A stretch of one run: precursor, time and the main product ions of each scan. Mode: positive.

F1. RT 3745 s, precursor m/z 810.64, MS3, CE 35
{793.1215, 55} | {776.5598, 44} | {758.5080, 59} | {750.5357, 31} | {747.7154, 22} | {698.5346, 59} | {697.5030, 80} | {679.6524, 42} | {663.3669, 26} | {652.5247, 36} | {651.5898, 31} | {634.4046, 100} | {619.4879, 25} | {563.4991, 40} | {523.8663, 26} | {516.3280, 97} | {499.1754, 56} | {488.7740, 48}

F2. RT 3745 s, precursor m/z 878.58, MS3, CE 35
{814.3264, 23} | {761.9339, 100} | {721.4550, 8} | {703.3966, 57} | {685.6481, 7} | {640.2578, 36} | {566.3937, 8} | {487.5271, 5} | {300.7209, 14}

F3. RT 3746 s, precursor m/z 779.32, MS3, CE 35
{769.6878, 100} | {767.4073, 58} | {762.9091, 23} | {760.4704, 15} | {752.2195, 24} | {741.1296, 41} | {695.9813, 17} | {665.8315, 9} | {570.5142, 12} | {566.5402, 4} | {530.6167, 18} | {429.4515, 23} | {362.9634, 10}

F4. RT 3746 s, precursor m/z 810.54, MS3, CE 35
{793.7465, 34} | {792.9960, 35} | {697.5246, 100} | {696.3639, 16} | {679.3585, 61} | {662.5146, 20} | {651.4291, 26} | {635.2029, 14} | {613.5099, 17} | {516.4344, 41} | {499.5160, 28} | {474.5021, 22} | {451.1953, 11} | {419.4794, 12} | {403.2737, 11} | {400.5693, 11} | {261.1091, 17} | {233.2022, 14}

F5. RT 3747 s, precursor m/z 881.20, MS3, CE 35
{862.2401, 15} | {832.2468, 38} | {810.5136, 11} | {782.9832, 25} | {766.5346, 9} | {764.4541, 63} | {746.9874, 58} | {727.7393, 100} | {713.5032, 19} | {695.5989, 16} | {668.4777, 92} | {667.2969, 40} | {660.4797, 35} | {593.7372, 17} | {590.5835, 45} | {568.6476, 11} | {324.2395, 15}

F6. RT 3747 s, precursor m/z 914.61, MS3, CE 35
{852.7436, 4} | {767.5827, 100} | {670.6683, 6} | {580.5695, 11} | {555.3943, 6} | {527.2736, 10}

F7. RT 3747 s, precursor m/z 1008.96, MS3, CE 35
{969.2069, 30} | {962.6394, 100} | {789.0441, 36} | {729.2023, 28} | {697.6548, 16} | {587.7549, 30} | {413.2859, 14}

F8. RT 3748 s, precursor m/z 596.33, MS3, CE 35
{568.2535, 10} | {483.1633, 100} | {324.2715, 7} | {296.2869, 9}

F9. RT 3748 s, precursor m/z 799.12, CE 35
{787.7414, 33} | {785.2383, 100} | {783.4217, 28} | {781.4401, 74} | {779.1635, 46} | {771.0020, 66} | {768.8018, 34} | {767.7354, 19} | {764.4083, 19} | {762.2195, 28} | {760.0626, 32} | {746.0884, 29} | {745.4487, 48} | {739.3259, 43} | {736.9941, 19} | {713.5773, 22} | {667.8170, 27} | {405.9781, 49}

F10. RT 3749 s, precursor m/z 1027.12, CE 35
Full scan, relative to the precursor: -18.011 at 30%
{1011.6271, 19} | {1008.9780, 48} | {1008.2151, 16} | {1006.7383, 36} | {1001.9885, 25} | {1001.1482, 20} | {995.0292, 14} | {985.7932, 14} | {982.2532, 12} | {967.7837, 14} | {960.6149, 17} | {958.0289, 14} | {945.5568, 22} | {923.6594, 14} | {914.6252, 100} | {868.6660, 13} | {811.7429, 13} | {810.5171, 29}

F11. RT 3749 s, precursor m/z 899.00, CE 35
{887.8819, 22} | {885.6617, 25} | {884.6004, 44} | {883.4984, 23} | {882.8044, 66} | {881.0958, 48} | {880.0519, 19} | {874.8560, 23} | {869.5118, 46} | {867.4946, 21} | {864.5740, 60} | {863.5477, 30} | {860.0432, 23} | {830.9764, 21} | {818.4789, 21} | {813.9666, 20} | {811.6641, 38} | {810.5349, 100}

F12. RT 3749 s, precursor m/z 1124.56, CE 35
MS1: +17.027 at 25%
{1108.4175, 45} | {1078.1617, 32} | {1071.4878, 66} | {1068.9556, 46} | {1062.6282, 100} | {1061.5851, 30} | {1044.8043, 24} | {991.5452, 31} | {962.4113, 26} | {947.7253, 46} | {925.1783, 21} | {908.1639, 29} | {906.9565, 43} | {880.4728, 25} | {860.4490, 31} | {813.7354, 23} | {638.4495, 26} | {607.1157, 37}

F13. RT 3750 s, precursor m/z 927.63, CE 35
{915.2155, 27} | {911.4537, 52} | {908.6223, 53} | {906.9445, 31} | {903.3886, 72} | {902.7885, 50} | {899.7429, 30} | {892.6401, 35} | {890.7331, 30} | {883.7419, 52} | {881.2421, 57} | {880.3117, 100} | {826.4344, 38} | {819.0895, 35} | {815.1428, 34} | {811.5870, 42} | {810.6085, 73} | {809.3431, 26}

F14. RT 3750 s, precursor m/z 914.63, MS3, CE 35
{874.7343, 4} | {767.4727, 100} | {670.6362, 7} | {527.3948, 13} | {481.6180, 4}

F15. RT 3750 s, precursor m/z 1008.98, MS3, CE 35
{795.0580, 20} | {694.5991, 100} | {305.2777, 22} | {278.8835, 13}

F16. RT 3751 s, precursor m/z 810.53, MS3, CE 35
{793.4119, 34} | {792.6709, 16} | {746.5473, 28} | {698.2865, 23} | {697.2986, 100} | {681.4977, 20} | {662.5597, 47} | {629.0228, 18} | {563.3299, 20} | {550.6981, 22} | {517.5245, 31} | {516.2410, 83} | {499.3928, 45} | {488.5398, 32} | {473.4761, 26} | {454.2761, 19} | {261.1532, 54} | {233.2712, 20}

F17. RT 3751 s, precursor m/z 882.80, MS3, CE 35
{819.8326, 100} | {809.8322, 33} | {770.3286, 11} | {733.6716, 24} | {686.6645, 45} | {596.4496, 23}

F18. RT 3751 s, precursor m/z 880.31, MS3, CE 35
{868.2936, 91} | {806.6448, 38} | {729.2889, 15} | {722.5595, 35} | {702.2641, 49} | {687.6357, 30} | {541.2817, 100} | {514.7106, 12}

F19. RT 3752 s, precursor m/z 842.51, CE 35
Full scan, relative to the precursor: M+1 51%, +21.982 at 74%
{831.1816, 12} | {829.5562, 76} | {825.4232, 44} | {823.6621, 16} | {818.6752, 100} | {801.0510, 31} | {785.8568, 43} | {777.9058, 25} | {770.2408, 94} | {761.5577, 22} | {754.6287, 23} | {742.8515, 8} | {730.7098, 21} | {729.5469, 57} | {714.2621, 52} | {645.7272, 12} | {598.5225, 18} | {555.1002, 26}

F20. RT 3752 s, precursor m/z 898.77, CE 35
{883.5908, 30} | {882.8353, 25} | {881.4944, 37} | {874.5841, 59} | {870.6179, 21} | {869.5995, 49} | {864.8967, 29} | {861.5963, 21} | {860.2066, 31} | {843.4263, 33} | {837.9584, 21} | {835.1971, 56} | {830.7361, 47} | {821.5664, 33} | {818.6395, 23} | {811.6608, 42} | {810.5907, 100} | {785.1334, 22}

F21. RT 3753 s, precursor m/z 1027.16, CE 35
{1012.0337, 15} | {1008.9443, 81} | {1006.5928, 23} | {1002.4309, 22} | {1001.5393, 70} | {1000.5288, 16} | {994.1927, 21} | {992.7080, 20} | {985.5872, 17} | {984.6758, 24} | {982.0157, 24} | {971.4143, 14} | {962.5708, 23} | {960.2992, 23} | {923.6981, 22} | {914.7195, 100} | {811.5811, 24} | {810.6012, 23}

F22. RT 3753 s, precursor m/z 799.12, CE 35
{788.2083, 40} | {786.1890, 63} | {785.1750, 100} | {784.4454, 33} | {783.3309, 32} | {782.1688, 31} | {781.4175, 49} | {779.1241, 63} | {777.8233, 42} | {771.2195, 27} | {768.9084, 31} | {766.8473, 54} | {760.1810, 28} | {745.3854, 28} | {739.5864, 48} | {667.5014, 30} | {550.5603, 32} | {405.9984, 35}

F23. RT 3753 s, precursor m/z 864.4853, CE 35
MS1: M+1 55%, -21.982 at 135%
{752.4924, 5} | {751.5344, 100} | {705.5245, 8} | {604.4293, 5} | {495.4082, 6}

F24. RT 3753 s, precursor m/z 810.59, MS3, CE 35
{793.7512, 25} | {792.5051, 11} | {777.3193, 11} | {776.6661, 9} | {766.4703, 12} | {697.6052, 100} | {679.4106, 49} | {662.2123, 29} | {651.6275, 40} | {637.3918, 12} | {634.3713, 34} | {568.5190, 24} | {563.4216, 9} | {516.4677, 34} | {499.2311, 13} | {488.5722, 13} | {474.4830, 17} | {434.4931, 11}

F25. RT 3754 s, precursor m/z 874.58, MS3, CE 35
{863.5004, 64} | {862.8907, 100} | {737.0152, 14}

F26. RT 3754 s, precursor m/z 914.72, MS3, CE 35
{767.6118, 100} | {748.4113, 5} | {670.3798, 12} | {527.4899, 13} | {481.5549, 8} | {382.2421, 8}

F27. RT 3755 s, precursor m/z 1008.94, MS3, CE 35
{999.3082, 29} | {987.1849, 32} | {965.5195, 23} | {957.0365, 100} | {952.4558, 40} | {925.9990, 12} | {923.0720, 81} | {918.3361, 41} | {909.4896, 18} | {905.2644, 50} | {888.5695, 44} | {850.8145, 19} | {845.5616, 18} | {811.1241, 32} | {803.4240, 22} | {700.4375, 17} | {608.4035, 11} | {451.4866, 20}

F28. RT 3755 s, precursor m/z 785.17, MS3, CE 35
{767.3821, 100} | {757.3871, 72} | {558.3465, 50} | {535.5793, 19} | {241.5916, 14}

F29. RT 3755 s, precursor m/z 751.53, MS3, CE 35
{604.4586, 100} | {507.5129, 5} | {481.3547, 7}

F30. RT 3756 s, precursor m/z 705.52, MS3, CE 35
{661.6606, 14} | {644.5783, 5} | {643.5302, 100} | {633.5810, 42} | {598.7169, 5} | {534.8672, 15} | {534.2515, 24} | {507.2360, 4} | {492.3972, 4} | {435.3738, 60} | {365.4596, 6} | {364.2299, 21} | {336.2449, 14}

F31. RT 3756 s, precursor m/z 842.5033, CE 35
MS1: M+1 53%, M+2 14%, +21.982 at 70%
{826.4836, 7} | {825.2594, 100} | {824.5468, 27} | {821.6367, 80} | {814.3224, 6} | {804.6587, 42} | {783.6478, 18} | {774.7226, 82} | {714.5647, 21} | {711.2800, 20} | {617.3840, 7} | {476.1681, 9} | {473.3506, 43}

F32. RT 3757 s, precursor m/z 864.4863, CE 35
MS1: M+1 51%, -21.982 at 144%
{752.6142, 6} | {751.5598, 100} | {705.5400, 8} | {604.5074, 5} | {495.4615, 5}

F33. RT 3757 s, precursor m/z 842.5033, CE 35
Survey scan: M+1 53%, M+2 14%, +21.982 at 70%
{834.3339, 100} | {833.0234, 81} | {830.2648, 81} | {828.5908, 79} | {825.4338, 70} | {823.1363, 35} | {816.0016, 45} | {813.0839, 39} | {812.3221, 54} | {811.7063, 20} | {803.6219, 15} | {787.4002, 63} | {779.8488, 15} | {722.4344, 17} | {714.4645, 37} | {696.5261, 27} | {473.5267, 36} | {466.1982, 22}

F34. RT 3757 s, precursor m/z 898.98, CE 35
{888.2302, 22} | {887.2509, 22} | {885.0610, 26} | {882.8380, 51} | {881.0844, 100} | {878.8749, 32} | {876.3260, 17} | {872.0856, 15} | {866.6461, 20} | {864.7807, 50} | {863.3133, 15} | {857.9485, 22} | {835.1761, 32} | {830.7411, 25} | {811.6233, 34} | {810.5890, 76} | {765.4003, 15} | {739.3786, 15}

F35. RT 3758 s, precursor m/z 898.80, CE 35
{884.6954, 21} | {882.7972, 88} | {881.5019, 64} | {880.8109, 72} | {878.1501, 33} | {874.5754, 58} | {869.4062, 23} | {864.9731, 54} | {862.5122, 27} | {859.6143, 21} | {853.3909, 21} | {836.8765, 36} | {835.0203, 23} | {830.8504, 54} | {811.6786, 65} | {810.5328, 100} | {793.6434, 21} | {770.4877, 23}

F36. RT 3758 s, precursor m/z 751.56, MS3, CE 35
{604.4798, 100} | {507.4522, 5} | {481.3423, 9} | {382.3768, 4}

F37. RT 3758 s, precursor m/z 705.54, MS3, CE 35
{661.5588, 15} | {643.6506, 100} | {634.7135, 10} | {633.6437, 38} | {560.8181, 5} | {558.8779, 10} | {544.5530, 25} | {535.3622, 10} | {534.4307, 80} | {461.5128, 6} | {435.3143, 76} | {392.1284, 11} | {364.6092, 55} | {337.3947, 9} | {336.2910, 67} | {277.3891, 7} | {265.1967, 13}

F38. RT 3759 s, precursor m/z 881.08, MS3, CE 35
{860.5989, 8} | {853.4745, 29} | {782.4844, 27} | {774.9132, 53} | {760.2280, 100} | {707.0051, 10} | {655.6066, 42} | {339.5847, 5}

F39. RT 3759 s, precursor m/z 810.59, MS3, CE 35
{792.1729, 38} | {776.2408, 36} | {697.4982, 70} | {680.5059, 72} | {679.5050, 39} | {662.4447, 65} | {652.2427, 72} | {608.2899, 75} | {552.4500, 40} | {533.5170, 46} | {516.3806, 76} | {515.5328, 93} | {500.4370, 61} | {499.5781, 69} | {453.1716, 64} | {451.7616, 37} | {395.4691, 100} | {360.3085, 50}

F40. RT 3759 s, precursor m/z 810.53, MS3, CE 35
{793.6142, 100} | {765.6931, 41} | {697.4501, 77} | {680.4354, 19} | {679.4632, 7} | {634.6359, 25} | {585.9413, 10} | {534.1819, 32} | {517.4775, 9} | {516.3948, 52} | {500.4114, 17} | {461.2632, 10} | {451.4030, 47} | {406.1796, 23} | {361.0706, 12} | {360.2491, 47}

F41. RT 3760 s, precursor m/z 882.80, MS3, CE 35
{844.2972, 100} | {843.1935, 86} | {811.7706, 6} | {810.7362, 8} | {797.5158, 26} | {794.7421, 20} | {758.2184, 12} | {704.9536, 53} | {571.0198, 5} | {567.9432, 6} | {533.1720, 17} | {508.4079, 33} | {266.0113, 10} | {234.7078, 23}

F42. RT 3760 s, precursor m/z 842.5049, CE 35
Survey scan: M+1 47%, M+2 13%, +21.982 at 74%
{825.4351, 36} | {824.2642, 28} | {818.7008, 26} | {813.5350, 21} | {812.7347, 25} | {811.4055, 32} | {801.0757, 34} | {771.5937, 100} | {767.0047, 56} | {727.6376, 29} | {718.5284, 52} | {714.3957, 65} | {708.3925, 65} | {695.3536, 32} | {674.8965, 19} | {473.4721, 61} | {453.9428, 18} | {270.8442, 64}

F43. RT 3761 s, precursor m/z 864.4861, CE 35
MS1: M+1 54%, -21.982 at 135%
{752.5519, 5} | {751.5345, 100} | {705.5353, 8} | {495.4413, 5}

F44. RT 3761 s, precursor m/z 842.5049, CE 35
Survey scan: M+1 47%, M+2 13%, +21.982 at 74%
{832.8754, 10} | {824.7165, 21} | {817.9518, 14} | {816.2280, 11} | {813.3936, 11} | {811.1576, 26} | {796.3727, 9} | {787.8837, 15} | {726.0989, 9} | {712.2192, 13} | {711.0871, 12} | {645.6415, 12} | {583.0613, 17} | {573.4272, 32} | {572.4271, 41} | {474.3766, 32} | {473.4012, 100} | {381.3185, 11}

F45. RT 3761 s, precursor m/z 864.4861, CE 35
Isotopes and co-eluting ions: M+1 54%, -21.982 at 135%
{752.5264, 43} | {751.5462, 100} | {706.5783, 4} | {705.5626, 9} | {604.4982, 4} | {495.3764, 5}

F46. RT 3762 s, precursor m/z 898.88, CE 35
{888.1878, 29} | {884.9819, 40} | {883.7341, 25} | {882.7814, 84} | {881.5243, 40} | {875.7153, 24} | {874.5644, 30} | {872.0933, 25} | {869.2184, 61} | {864.8063, 51} | {860.2542, 29} | {830.6294, 26} | {811.5234, 60} | {810.6409, 100} | {805.3077, 31} | {769.9131, 24} | {739.1429, 26} | {713.7747, 27}

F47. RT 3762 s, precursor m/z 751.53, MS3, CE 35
{604.4857, 100} | {507.3819, 5} | {481.4588, 7}

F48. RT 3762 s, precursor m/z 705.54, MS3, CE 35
{661.6475, 34} | {643.5351, 96} | {642.8989, 11} | {633.5878, 42} | {560.3969, 10} | {558.5280, 5} | {545.5274, 6} | {544.4273, 5} | {534.5225, 69} | {496.4206, 6} | {435.4266, 100} | {416.5327, 5} | {364.2800, 29} | {336.2489, 87} | {298.2778, 7} | {265.1006, 4}

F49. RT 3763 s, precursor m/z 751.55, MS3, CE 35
{605.4406, 20} | {604.4554, 100} | {507.3871, 6} | {481.4374, 8} | {382.2817, 4}

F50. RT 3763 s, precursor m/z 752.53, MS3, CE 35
{605.4132, 100} | {604.4550, 29} | {482.4505, 8}

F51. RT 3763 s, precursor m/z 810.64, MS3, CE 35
{793.5378, 100} | {792.6153, 19} | {776.3118, 40} | {706.3547, 15} | {697.5895, 88} | {680.4809, 48} | {679.5411, 77} | {662.1736, 16} | {599.7816, 15} | {597.1997, 12} | {489.2454, 57} | {434.3747, 26} | {403.4995, 16} | {361.3824, 13} | {360.5681, 32} | {343.2496, 37} | {314.5339, 12} | {233.1033, 29}

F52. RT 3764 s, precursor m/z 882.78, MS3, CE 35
{863.2326, 100} | {780.8111, 41} | {739.4145, 14} | {702.6920, 36} | {600.7599, 48}

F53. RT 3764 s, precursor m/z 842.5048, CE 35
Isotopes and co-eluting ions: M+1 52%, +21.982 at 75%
{832.8177, 70} | {829.5317, 88} | {824.7134, 100} | {818.0008, 28} | {812.6559, 28} | {811.5973, 56} | {809.4497, 28} | {797.6060, 23} | {793.4656, 24} | {790.9373, 54} | {786.1320, 35} | {776.6439, 24} | {772.3564, 34} | {739.3502, 27} | {714.1077, 30} | {663.3965, 21} | {473.4525, 87} | {409.2126, 24}

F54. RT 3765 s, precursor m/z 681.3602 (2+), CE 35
{1132.4802, 60} | {1131.8373, 6} | {1001.5947, 27} | {838.4744, 100} | {772.3968, 4} | {768.1851, 7} | {740.3587, 5} | {732.0044, 4} | {662.6573, 5} | {609.3428, 7} | {594.4227, 5} | {524.0964, 36} | {361.1021, 17} | {262.0293, 6} | {230.1745, 9}

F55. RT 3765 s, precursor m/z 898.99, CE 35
{887.7293, 21} | {886.8988, 22} | {882.7518, 100} | {881.3358, 53} | {869.8063, 37} | {860.1572, 18} | {859.2722, 27} | {858.0921, 25} | {848.1580, 20} | {837.2149, 25} | {836.1500, 25} | {834.9377, 19} | {834.2821, 20} | {831.3029, 25} | {830.3557, 23} | {811.6429, 28} | {810.7407, 86} | {793.7010, 20}

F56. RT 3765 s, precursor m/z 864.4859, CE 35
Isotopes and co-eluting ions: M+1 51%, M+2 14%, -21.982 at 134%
{752.5497, 45} | {751.5788, 100} | {705.5696, 9} | {495.3867, 5}

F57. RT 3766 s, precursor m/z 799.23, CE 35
{789.2195, 28} | {788.3563, 54} | {786.6764, 48} | {785.3765, 100} | {783.7735, 47} | {781.5187, 53} | {780.0628, 39} | {778.8878, 57} | {776.4977, 28} | {771.0241, 39} | {769.7516, 30} | {768.9604, 49} | {755.9341, 24} | {745.6946, 43} | {739.2292, 32} | {713.4846, 31} | {550.5314, 31} | {405.9438, 58}

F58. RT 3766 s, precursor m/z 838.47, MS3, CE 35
{821.3957, 29} | {609.4169, 21} | {594.4240, 100} | {577.5211, 12} | {365.2527, 9} | {337.3004, 6}

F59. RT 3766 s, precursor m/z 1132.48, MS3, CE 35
{996.0669, 72} | {978.6805, 40} | {888.6805, 100} | {772.4973, 61} | {730.6083, 54} | {725.5369, 20} | {542.5767, 24}

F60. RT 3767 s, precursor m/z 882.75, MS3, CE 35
{860.7020, 100} | {762.6499, 20} | {758.1313, 25} | {696.1900, 21} | {517.8820, 23}

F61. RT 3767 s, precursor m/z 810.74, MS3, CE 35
{793.5663, 42} | {792.7881, 36} | {766.5596, 16} | {764.2886, 15} | {746.9583, 34} | {697.5768, 100} | {679.6279, 29} | {662.4286, 20} | {651.6088, 13} | {637.8180, 13} | {636.2340, 19} | {634.5653, 18} | {617.3096, 19} | {516.3977, 59} | {499.3224, 14} | {474.3109, 14} | {473.5502, 22} | {372.0783, 13}

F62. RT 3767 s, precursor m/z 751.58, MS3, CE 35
{605.4777, 22} | {604.4753, 100} | {507.4341, 4} | {481.3289, 7} | {382.3807, 4}

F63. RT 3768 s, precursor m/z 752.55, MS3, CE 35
{605.5435, 100} | {604.4734, 32} | {482.3836, 7}

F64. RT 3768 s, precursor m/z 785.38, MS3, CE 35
{717.1484, 100} | {487.2343, 53} | {400.2620, 95} | {398.2335, 83} | {356.3864, 17} | {283.4581, 22}

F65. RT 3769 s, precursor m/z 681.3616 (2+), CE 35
{1132.4795, 49} | {1001.6122, 25} | {838.4801, 100} | {768.2986, 5} | {609.4438, 11} | {594.3460, 8} | {524.1258, 34} | {361.1688, 15} | {262.1623, 6} | {230.1648, 7}

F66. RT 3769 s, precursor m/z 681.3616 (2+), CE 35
{1133.4015, 16} | {1132.3386, 51} | {1002.5781, 10} | {1001.5826, 18} | {839.5032, 24} | {838.4239, 100} | {768.3571, 9} | {609.3902, 5} | {594.3929, 9} | {525.2071, 7} | {524.1102, 39} | {501.3333, 6} | {495.9554, 5} | {361.1736, 19} | {262.0344, 7} | {230.0844, 10}

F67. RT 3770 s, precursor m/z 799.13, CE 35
{787.9879, 58} | {785.0688, 59} | {783.4669, 21} | {781.4793, 76} | {779.0912, 41} | {774.6248, 48} | {771.4471, 29} | {769.2603, 100} | {768.2761, 21} | {766.5654, 27} | {765.2398, 25} | {745.4515, 63} | {742.0864, 36} | {734.3620, 33} | {732.2836, 33} | {710.3679, 26} | {652.9966, 25} | {405.8887, 30}

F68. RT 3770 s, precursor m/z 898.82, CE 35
{889.0449, 19} | {888.3412, 19} | {884.8308, 25} | {882.9796, 18} | {880.9263, 35} | {869.1370, 44} | {864.7276, 19} | {861.7150, 25} | {837.2989, 19} | {835.2610, 17} | {834.5599, 26} | {830.8139, 24} | {811.7178, 36} | {810.6182, 100} | {784.9631, 17} | {778.0235, 19} | {770.5126, 19} | {702.1752, 19}

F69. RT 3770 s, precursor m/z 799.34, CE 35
{788.0014, 49} | {786.7685, 61} | {785.0640, 63} | {783.5272, 67} | {781.8131, 53} | {779.5927, 100} | {778.2706, 31} | {777.4765, 30} | {771.3059, 56} | {770.5938, 44} | {760.7814, 26} | {746.2530, 28} | {743.0621, 45} | {739.3499, 39} | {732.0022, 27} | {713.6568, 31} | {668.7995, 32} | {405.8312, 34}

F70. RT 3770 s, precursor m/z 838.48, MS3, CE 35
{821.4955, 18} | {820.4045, 6} | {813.4666, 5} | {706.6017, 7} | {609.2996, 33} | {594.4536, 100} | {577.2560, 19} | {365.3619, 30} | {337.6944, 5} | {252.1046, 4}

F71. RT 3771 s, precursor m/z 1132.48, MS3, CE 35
{1104.5948, 100} | {889.5894, 48} | {871.5048, 33} | {768.4186, 60} | {609.4454, 64} | {506.2299, 64}

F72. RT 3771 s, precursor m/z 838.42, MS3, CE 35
{821.6633, 13} | {821.0145, 11} | {741.6078, 5} | {609.3284, 27} | {594.4714, 100} | {577.3282, 17} | {337.3399, 5}

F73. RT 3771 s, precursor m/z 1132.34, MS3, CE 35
{1109.9835, 100} | {1033.1938, 46} | {1019.6987, 10} | {978.8914, 20} | {969.4557, 29} | {870.4663, 22} | {734.7271, 11}

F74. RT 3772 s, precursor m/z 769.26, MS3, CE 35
{755.9847, 22} | {754.2147, 42} | {751.4760, 7} | {746.8458, 5} | {743.7497, 38} | {742.3668, 26} | {741.7514, 100} | {732.1175, 20} | {720.5577, 28} | {616.6051, 16} | {214.6339, 15}

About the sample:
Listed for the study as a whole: food metagenome, blank sample
MS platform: LTQ-FT (Thermo Fisher Scientific)
This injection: food: Cheese (Parmesan); organism: food metagenome
Data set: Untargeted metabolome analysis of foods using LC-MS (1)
